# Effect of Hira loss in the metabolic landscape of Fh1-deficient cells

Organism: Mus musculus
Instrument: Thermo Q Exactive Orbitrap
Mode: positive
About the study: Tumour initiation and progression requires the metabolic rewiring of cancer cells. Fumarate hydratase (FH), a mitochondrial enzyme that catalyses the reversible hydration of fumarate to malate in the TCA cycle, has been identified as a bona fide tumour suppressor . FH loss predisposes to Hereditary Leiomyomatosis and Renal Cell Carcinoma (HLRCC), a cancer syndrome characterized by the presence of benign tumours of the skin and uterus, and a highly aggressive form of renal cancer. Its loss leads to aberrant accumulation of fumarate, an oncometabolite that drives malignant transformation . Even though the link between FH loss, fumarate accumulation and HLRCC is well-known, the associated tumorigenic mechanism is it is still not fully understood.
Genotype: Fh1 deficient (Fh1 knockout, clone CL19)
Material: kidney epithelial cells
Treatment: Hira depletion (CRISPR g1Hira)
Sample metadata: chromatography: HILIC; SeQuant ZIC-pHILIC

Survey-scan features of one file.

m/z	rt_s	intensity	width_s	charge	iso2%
142.097	1263	2.3e5	45	-	-
144.065	1264	5.7e5	255	-	-
202.180	1264	4.8e5	50	-	-
290.186	1264	4.2e5	18	-	-
294.206	1264	3.2e5	7	-	-
208.169	1264	3.1e5	19	-	-
200.201	1264	3.0e5	12	-	-
205.086	1264	2.9e5	18	-	-
91.054	1264	2.5e5	8	-	-
306.300	1264	2.3e5	11	-	-
240.142	1264	2.3e5	12	-	-
392.287	1267	2.2e5	7	-	-
308.196	1267	2.1e5	40	-	-
128.082	1268	3.8e5	77	-	-
124.087	1269	2.2e6	7	-	-
74.097	1269	1.5e6	182	-	-
226.180	1269	2.4e5	17	-	-
220.169	1270	9.9e5	13	1	-
391.284	1270	7.8e5	18	-	-
228.232	1270	2.6e5	12	-	-
280.169	1270	2.2e5	9	-	-
244.190	1270	2.1e5	38	-	-
198.185	1271	3.0e5	28	-	-
419.315	1273	2.4e5	18	-	-
124.087	1276	2.2e6	5	-	-
147.076	1276	2.2e5	20	-	-
538.162	1277	3.7e5	38	-	-
338.341	1277	2.9e5	11	-	-
680.479	1277	2.1e5	26	-	-
612.181	1278	4.3e5	41	1	-
90.091	1281	2.1e6	67	-	-
610.183	1281	1.2e6	37	-	-
611.184	1284	6.5e5	31	-	-
250.988	1284	6.1e5	33	-	-
404.186	1284	5.3e5	18	-	-
685.202	1285	6.2e5	45	-	-
686.200	1285	4.6e5	40	1	-
139.050	1287	3.7e5	22	-	-
684.202	1294	1.1e6	39	-	-
758.220	1294	6.6e5	52	-	-
